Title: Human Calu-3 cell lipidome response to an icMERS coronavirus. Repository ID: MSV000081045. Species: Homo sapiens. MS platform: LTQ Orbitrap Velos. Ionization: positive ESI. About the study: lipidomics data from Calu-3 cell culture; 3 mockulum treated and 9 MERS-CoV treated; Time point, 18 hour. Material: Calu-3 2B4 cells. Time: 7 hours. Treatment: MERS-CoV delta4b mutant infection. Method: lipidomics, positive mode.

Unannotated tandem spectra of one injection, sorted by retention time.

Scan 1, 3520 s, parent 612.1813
-----
147.0654	7
149.0447	20
221.0841	35
222.0843	9
223.0803	13
239.0948	12
241.0914	4
266.9986	9
267.9993	5
268.9955	8
281.0508	18
282.0510	7
283.0480	13
285.0092	18
286.0096	7
287.0066	16
299.0610	12
300.0612	6
301.0590	9
355.0695	63
356.0700	39
357.0670	100
400.9836	6
401.9832	6
402.9818	19
417.0338	12
420.9944	5
491.0531	4
-----

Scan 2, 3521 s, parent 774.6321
-----
184.0014	100
184.9821	19
186.0584	5
414.3109	4
463.2869	1
481.3423	2
509.4928	1
633.6106	7
651.5911	4
731.5651	45
-----

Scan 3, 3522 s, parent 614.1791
-----
147.0654	17
149.0447	60
151.0413	29
221.0842	53
222.0845	26
223.0806	58
241.0915	18
266.9988	19
267.9993	17
268.9960	42
281.0513	20
282.0516	20
283.0486	44
284.0497	15
285.0093	35
286.0094	27
287.0067	75
288.0071	24
289.0045	19
301.0585	31
355.0693	22
356.0703	29
357.0675	100
358.0678	48
359.0654	55
402.9826	27
403.9824	21
404.9797	40
-----

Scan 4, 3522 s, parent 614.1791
-----
221.0662	3
222.0935	2
223.0253	3
224.0557	1
266.9893	1
269.0995	3
271.0686	1
280.9514	2
282.0854	1
282.9943	5
284.0315	2
285.0250	3
355.0412	20
356.0740	28
357.0480	100
358.0397	48
359.0483	74
372.1246	1
373.0771	6
374.0863	4
375.0556	4
419.0918	1
493.1617	1
580.0876	1
581.1093	12
595.5975	1
597.0806	9
-----

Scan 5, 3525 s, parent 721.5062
-----
183.9949	100
184.9753	23
186.0211	4
364.3044	1
579.6196	2
580.6553	9
581.5645	12
598.6702	1
663.5218	2
705.2358	1
-----

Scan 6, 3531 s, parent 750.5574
-----
95.0853	3
98.8597	1
109.1009	2
120.9659	10
121.1008	2
135.1171	2
145.9979	4
164.0082	34
184.0732	100
185.0769	39
186.0775	37
187.0811	4
307.2988	5
359.2626	2
361.2731	6
364.2628	3
387.2895	17
390.2771	2
414.2720	2
439.2228	8
441.2419	2
445.2695	1
450.5331	1
587.5407	13
607.3881	2
609.5181	15
627.5343	2
707.4984	68
-----

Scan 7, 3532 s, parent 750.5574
-----
163.9421	3
184.0457	29
185.0325	13
186.0232	10
187.0567	3
359.3827	1
364.3228	19
387.3716	8
390.3936	10
392.3627	7
412.4347	2
414.4274	10
439.4265	2
457.3707	4
587.7090	3
607.7545	4
608.7153	3
609.6802	16
625.7302	1
627.6748	5
663.5540	6
707.6085	100
732.6881	6
-----

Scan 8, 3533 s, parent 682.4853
-----
283.2990	16
291.2109	5
294.3528	11
325.1419	8
353.3784	6
381.3990	10
396.3037	20
426.3962	9
431.4904	5
441.4332	15
451.7726	5
463.4330	9
478.5186	6
512.5438	5
536.4740	9
537.5811	88
538.6715	6
558.7314	14
559.4985	6
562.6231	23
563.5833	8
584.5958	28
602.5874	6
647.7095	13
650.7584	6
664.7545	51
665.5015	100
666.1744	5
-----

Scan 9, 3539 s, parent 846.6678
-----
184.0028	10
562.2784	1
659.6870	2
660.6945	4
661.6912	47
662.6488	1
663.7753	2
705.6587	100
786.6769	6
787.6588	44
788.6699	46
789.3085	1
828.8831	1
-----

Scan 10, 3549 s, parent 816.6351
-----
183.9914	100
184.9886	27
185.9899	9
432.3713	4
506.5251	1
552.4710	1
631.6697	6
675.5697	1
718.6534	1
757.6236	11
773.6847	1
798.7781	2
-----

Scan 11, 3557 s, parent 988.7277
-----
272.3217	10
285.9782	15
424.9341	9
467.8130	7
640.7042	9
646.8198	21
649.7079	8
664.8057	25
684.4536	18
690.4850	15
704.0975	9
718.8785	8
723.9313	9
748.5416	11
761.0634	11
788.7067	10
797.0008	15
797.6318	8
803.6232	15
818.8381	11
851.9587	9
865.4726	17
886.4659	29
928.8885	8
930.6234	28
961.7924	12
970.7188	100
971.7261	36
-----

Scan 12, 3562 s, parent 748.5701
-----
184.0356	16
185.0207	4
186.0904	1
605.7238	10
606.8391	17
607.6634	100
608.5565	1
-----

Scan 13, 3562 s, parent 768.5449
-----
95.0852	4
97.1008	3
109.1010	3
111.1168	2
120.9660	47
123.1167	2
145.9977	4
146.9817	25
164.0082	90
184.0732	53
203.1792	1
250.2528	5
265.2519	4
267.2678	2
341.3048	4
362.2782	1
441.2375	8
443.2535	4
461.2641	4
563.5398	22
585.5217	13
605.5502	95
627.5316	100
645.5428	4
670.4712	1
708.5023	2
709.5143	45
725.5085	21
-----

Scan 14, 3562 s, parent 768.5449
-----
163.9097	5
183.9884	4
378.3354	1
379.3056	1
406.3553	4
407.3467	5
408.3110	3
441.2828	1
484.3506	1
563.5814	2
585.5917	2
588.6418	5
605.6318	4
606.7199	2
613.6141	3
627.6088	67
645.7042	5
670.5263	2
708.7016	8
709.5692	100
725.5447	100
726.2735	3
750.6998	2
-----

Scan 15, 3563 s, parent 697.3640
-----
209.1179	1
305.2614	19
323.2837	100
339.9877	28
678.0378	2
678.9890	7
680.2372	70
680.8824	2
-----

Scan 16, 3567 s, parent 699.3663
-----
139.0305	1
153.0269	2
167.1758	1
193.2191	1
280.3086	2
305.3306	13
306.3365	9
307.3417	6
323.2921	72
324.3272	33
325.3104	44
340.0172	12
341.0605	10
342.0179	22
418.3037	1
445.4933	1
448.2952	2
639.6064	2
656.8614	1
680.6383	10
681.6182	29
682.3557	100
-----

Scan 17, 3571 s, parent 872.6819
-----
184.0622	20
309.2654	48
464.3776	13
490.3932	6
492.4695	7
504.3818	3
563.8047	3
579.7066	3
588.4617	12
661.7537	3
686.7100	5
687.7692	100
731.6665	78
759.7461	4
771.8125	6
772.6656	4
776.8987	3
780.6260	5
790.6654	15
812.4300	18
813.6728	47
814.7453	83
817.7690	3
826.2370	3
836.9044	11
854.6185	21
855.6910	11
863.3717	3
-----

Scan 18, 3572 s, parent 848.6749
-----
184.0319	100
222.0812	3
490.5012	1
564.0435	2
584.6542	1
641.8610	1
649.6813	6
659.1502	1
663.8179	8
665.7635	5
666.5726	1
706.5962	5
707.6966	30
747.7044	24
749.9062	1
750.7296	2
751.8149	1
761.6794	3
766.7619	8
783.6971	2
788.5919	4
789.6456	50
790.8055	22
810.6572	4
813.9105	2
830.8611	7
831.6773	4
841.9197	1
-----

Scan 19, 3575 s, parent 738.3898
-----
163.9146	2
294.2551	3
295.3027	3
361.3154	2
378.3543	4
386.3643	1
400.2594	7
414.3984	2
441.3368	1
459.2815	2
575.6472	3
597.6916	4
613.6250	1
614.6740	1
615.5823	3
679.5980	3
695.5725	100
720.6259	2
-----

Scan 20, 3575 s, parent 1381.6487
-----
665.6960	44
774.6619	17
778.4901	31
788.8408	53
810.9106	64
811.7848	8
814.6746	100
815.6107	11
837.9354	12
1015.8705	12
1189.8336	50
1196.8093	22
1219.7822	28
1237.9691	36
1242.7090	16
1278.2288	15
1322.5790	27
1363.2418	49
-----

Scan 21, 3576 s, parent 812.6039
-----
95.0852	1
124.9997	4
146.9818	59
147.9852	4
148.9860	1
184.0732	100
185.0768	5
207.9981	5
265.2526	1
467.2534	2
468.2560	2
605.5508	5
606.5533	23
607.5572	8
627.5314	5
628.5349	29
629.5386	11
752.5273	6
753.5316	3
812.6075	1
-----

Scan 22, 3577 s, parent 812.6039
-----
184.0353	5
627.6740	3
628.6615	14
629.6382	5
751.9384	15
752.6700	100
753.5417	30
-----

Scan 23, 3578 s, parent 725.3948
-----
164.0334	4
292.3495	3
306.3603	5
361.3439	24
362.3826	21
364.2932	94
365.2974	69
386.3513	9
441.3249	4
459.3974	3
553.0267	2
561.6384	2
578.7144	8
579.5617	9
584.6821	4
600.6247	42
601.6389	99
602.6542	5
605.7529	17
627.6370	100
666.5334	38
667.6318	2
681.5817	85
682.5993	45
706.6952	6
707.7056	37
708.5883	3
717.1836	4
-----

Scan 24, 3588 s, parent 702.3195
-----
339.3538	24
364.3016	100
365.1954	1
390.3648	3
392.3425	4
684.6722	12
-----

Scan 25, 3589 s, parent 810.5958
-----
95.0853	1
109.1008	1
146.9817	100
184.0732	33
265.2527	2
267.2678	1
467.2531	6
469.2676	2
504.3442	1
506.3599	1
605.5502	55
627.5314	88
751.5238	28
810.5987	11
-----

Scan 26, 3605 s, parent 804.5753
-----
183.9761	16
185.0516	1
359.2892	2
387.2831	5
392.2824	9
413.2997	3
418.3045	13
420.4238	2
444.4352	2
446.3569	11
605.5927	100
606.5160	1
619.6076	9
662.6669	2
663.6462	3
680.6328	1
745.5374	2
746.6565	1
759.6674	1
760.5940	14
761.6237	6
785.7482	2
786.6708	7
-----

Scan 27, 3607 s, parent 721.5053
-----
183.9748	100
184.9795	25
186.0038	7
359.2989	2
364.2926	10
371.0400	20
372.0825	5
482.3409	1
483.5597	1
575.7273	2
579.6547	1
581.5693	5
597.6652	2
598.6020	2
599.6060	3
602.7474	1
607.7200	1
623.6450	2
624.7145	1
662.5428	1
663.5667	3
665.7584	1
677.4620	2
679.5383	2
704.4089	6
705.6240	8
-----

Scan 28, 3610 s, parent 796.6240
-----
184.0039	61
528.4103	2
613.6537	1
654.7909	3
655.6832	100
735.7301	2
736.6577	23
737.6323	16
752.6171	3
753.7266	1
-----

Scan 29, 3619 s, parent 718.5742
-----
183.9692	100
339.3264	1
340.2806	1
378.2975	4
379.2752	5
380.3430	2
392.3014	1
393.3922	2
478.4430	6
480.3521	1
577.5511	79
700.7249	6
701.5403	2
-----

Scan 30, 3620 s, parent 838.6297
-----
183.9769	72
184.7773	1
392.4703	1
468.5667	2
514.2689	1
526.3607	2
552.5422	1
651.7551	1
653.5880	64
654.6382	4
655.6206	13
715.6144	1
740.6579	1
751.6418	3
756.7408	1
761.6754	1
777.8501	1
778.6721	16
779.6136	100
780.5632	13
791.6816	3
795.4944	1
820.7573	2
-----

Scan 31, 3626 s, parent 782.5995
-----
184.0187	2
264.2601	2
294.2878	2
364.3264	1
365.3045	1
389.3486	22
390.3680	37
391.3831	21
392.3669	84
393.3300	100
394.3087	42
418.3449	1
577.7147	1
590.6260	3
599.5890	6
602.6673	63
604.6870	7
620.6504	29
640.6865	2
641.6422	19
722.9734	5
723.5969	67
739.5543	3
763.6694	13
764.6646	24
-----

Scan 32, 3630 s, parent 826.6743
-----
95.0853	1
120.9660	4
124.0357	1
124.9998	2
164.0085	3
184.0730	100
185.0765	7
186.0772	3
207.9981	1
222.0136	12
335.3290	1
341.3055	2
487.2222	2
605.5461	5
627.5312	5
643.5824	6
656.8472	1
685.5497	6
767.5784	5
783.5253	4
-----

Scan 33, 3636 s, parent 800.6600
-----
184.0028	100
185.0770	17
186.0367	4
414.2618	1
615.7340	1
617.6659	1
620.7706	3
657.8188	1
658.8413	2
659.7087	21
677.7336	1
740.7489	3
741.6298	3
742.7222	2
757.5967	11
758.6237	2
782.6767	16
-----

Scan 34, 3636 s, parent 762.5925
-----
184.0051	100
184.9910	11
185.9724	3
294.2886	11
577.6002	3
620.7301	1
621.6430	8
637.7015	2
638.6417	2
663.5623	2
-----

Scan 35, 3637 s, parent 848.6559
-----
124.9997	1
184.0732	22
848.6573	100
-----

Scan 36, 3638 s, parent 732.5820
-----
95.0852	3
97.1008	2
109.1010	2
110.1043	1
111.1165	1
121.1009	2
124.9996	2
135.1167	2
149.1323	1
184.0730	100
266.2840	3
267.2872	4
268.2909	1
293.2834	1
294.2902	2
314.2761	1
339.2888	11
340.2923	19
341.2952	11
364.2607	5
365.2642	7
366.2668	4
367.3204	25
368.3237	48
369.3263	34
392.2923	2
393.2956	3
394.2988	2
-----

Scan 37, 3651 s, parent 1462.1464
-----
393.4463	13
590.8156	28
730.6900	100
731.7715	54
732.6042	44
797.8381	25
980.9375	39
981.8142	31
982.9166	35
1119.9606	26
1166.2148	5
1401.9954	40
1444.1453	68
-----

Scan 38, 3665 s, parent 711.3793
-----
223.2570	1
237.1618	1
308.3564	4
319.3239	24
336.0853	1
337.3370	100
340.0446	29
441.2910	14
442.3687	14
443.3749	2
564.6677	5
565.6263	3
572.6981	2
573.6824	1
586.6298	7
587.6003	3
590.6064	40
591.6351	23
611.5662	1
612.6220	35
613.6156	17
665.8370	2
666.7039	3
692.0449	3
692.8858	8
694.2379	76
-----

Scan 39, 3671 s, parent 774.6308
-----
124.9996	2
184.0731	100
185.0766	17
186.0774	6
-----

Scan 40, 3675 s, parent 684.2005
-----
147.0654	8
149.0447	26
167.0553	3
207.0322	10
209.0113	2
221.0842	44
223.0636	7
225.0427	24
239.0948	13
266.9987	9
281.0509	17
285.0095	16
295.1026	3
299.0616	10
324.9859	2
341.0174	100
342.9979	2
355.0698	65
359.0283	69
400.9841	16
415.0370	3
418.9944	4
429.0880	40
475.0026	7
489.0547	3
-----

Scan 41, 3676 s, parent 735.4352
-----
181.1512	1
184.0119	52
184.9693	5
265.2416	1
307.3351	2
322.0081	26
360.7677	2
361.3864	32
371.0320	1
379.3502	100
394.3841	2
396.4503	2
441.3931	1
469.3190	1
589.5938	18
592.7030	7
593.6553	16
594.6492	18
611.6262	27
615.6219	3
637.6971	7
675.8208	1
716.7883	4
717.8163	13
718.4738	39
-----

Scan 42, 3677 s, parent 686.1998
-----
147.0654	12
149.0446	37
207.0319	12
221.0841	69
222.0849	17
223.0795	22
225.0427	35
227.0392	10
239.0946	17
266.9988	9
281.0509	20
283.0482	12
285.0097	13
299.0615	13
341.0171	91
342.0177	52
343.0152	95
355.0697	74
356.0701	45
357.0671	87
359.0282	64
360.0284	37
361.0257	65
402.9822	17
429.0880	51
430.0893	39
431.0864	100
477.0019	13
-----

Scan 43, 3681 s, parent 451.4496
-----
111.0568	1
125.0460	1
149.0650	1
153.0698	1
163.1400	1
181.1323	1
191.1815	1
195.1681	1
205.1910	1
209.1542	1
213.1823	1
223.1971	1
251.2352	1
265.2564	1
279.2781	1
293.2742	1
307.3697	1
359.4203	5
361.4338	3
377.4366	16
379.4098	3
397.4581	100
-----

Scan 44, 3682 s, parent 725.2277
-----
287.2378	2
351.3766	3
361.3245	18
362.2908	8
364.2296	100
365.2746	34
386.2538	5
387.2303	2
442.3796	2
562.6088	2
578.6765	8
579.6772	6
599.6701	2
600.7460	18
601.5983	14
626.9418	3
627.7396	15
665.3891	3
666.5386	24
667.5202	2
680.7764	2
681.5374	23
682.6646	11
688.9444	2
693.6671	2
706.6315	21
707.5986	21
708.6169	3
-----

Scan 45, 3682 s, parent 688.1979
-----
147.0649	15
149.0445	29
151.0416	17
221.0838	41
222.0843	22
223.0802	35
225.0432	25
227.0389	19
283.0476	16
287.0058	13
341.0162	31
342.0168	37
343.0147	100
344.0144	40
345.0129	43
355.0698	20
356.0688	24
357.0672	70
358.0674	25
359.0602	26
360.0291	26
361.0252	71
362.0244	24
363.0229	27
402.9829	14
431.0864	35
432.0853	16
433.0849	26
-----

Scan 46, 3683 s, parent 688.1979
-----
221.0911	2
223.1000	2
281.0938	2
282.7636	2
297.1442	2
341.1697	3
342.0543	8
343.0638	13
344.0699	7
345.0259	6
355.1431	7
356.1080	7
357.1034	24
358.1243	10
359.0937	13
361.1003	2
361.9667	2
429.1582	16
430.1703	25
431.1328	100
432.1511	55
433.1337	96
447.1206	5
448.3071	3
449.2282	3
655.1113	3
670.6167	2
671.5177	9
-----

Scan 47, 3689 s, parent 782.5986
-----
184.0568	2
292.3229	1
361.3341	13
362.3676	21
363.3678	9
390.3703	58
392.3923	4
393.4068	24
394.3642	2
418.4872	3
420.4120	66
421.4126	100
422.4002	46
444.5012	4
446.5032	2
599.6029	7
602.7182	2
641.0760	2
641.7137	43
722.7138	2
723.6202	54
724.2465	2
738.6631	2
739.7534	1
763.7465	10
764.7157	31
-----

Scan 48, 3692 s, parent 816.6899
-----
104.1066	1
124.9996	4
184.0731	100
185.0766	27
186.0774	17
187.0811	2
-----

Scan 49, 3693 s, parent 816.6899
-----
183.9541	100
184.9405	36
185.9605	23
187.0448	3
605.6702	2
631.7051	18
662.5679	1
675.6301	2
693.5432	1
718.5905	1
757.5367	11
758.6782	2
773.5877	5
794.8422	2
796.8475	1
798.6817	25
799.7112	2
-----

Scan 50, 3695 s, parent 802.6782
-----
184.0075	46
185.0647	2
442.3331	4
481.2876	1
603.6810	1
640.6890	100
641.3318	4
661.6230	9
679.6333	5
759.6066	46
760.5863	4
784.7538	2
-----

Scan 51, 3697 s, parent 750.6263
-----
184.0028	100
184.9655	25
185.9756	9
364.3084	3
390.2995	1
511.4438	1
512.4992	1
609.5585	1
626.6571	19
707.5948	2
-----
